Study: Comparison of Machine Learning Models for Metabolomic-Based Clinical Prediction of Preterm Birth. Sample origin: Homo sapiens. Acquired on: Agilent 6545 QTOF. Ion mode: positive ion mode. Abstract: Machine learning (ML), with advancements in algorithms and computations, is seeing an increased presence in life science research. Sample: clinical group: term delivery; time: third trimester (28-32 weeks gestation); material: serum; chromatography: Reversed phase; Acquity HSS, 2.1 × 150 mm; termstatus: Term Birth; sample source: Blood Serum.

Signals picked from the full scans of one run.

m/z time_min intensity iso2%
294.938 17.10 3.3e2 -
338.340 17.21 2.7e2 -
143.033 17.29 3.3e2 -
294.938 17.30 2.8e2 -
294.938 17.33 2.5e2 -
925.014 17.34 3.1e2 -
430.912 17.34 2.8e2 -
925.015 17.45 3.4e2 -
143.033 17.50 2.8e2 -
338.340 17.55 3.3e2 -
143.033 17.71 3.4e2 -
294.939 17.77 3.0e2 -
143.033 17.83 2.4e2 -
294.939 17.93 2.7e2 -
925.014 18.01 3.7e2 -
338.340 18.02 3.1e2 -
430.912 18.09 2.6e2 -
143.033 18.22 3.0e2 -
925.014 18.26 3.6e2 -
430.912 18.47 2.9e2 -
430.912 18.59 3.2e2 -
925.015 18.64 3.1e2 -
430.913 18.67 3.7e2 -
430.911 18.78 3.7e2 -
294.938 18.83 2.7e2 -
430.911 18.86 3.0e2 -
143.033 18.89 2.9e2 -
294.938 18.93 3.2e2 -
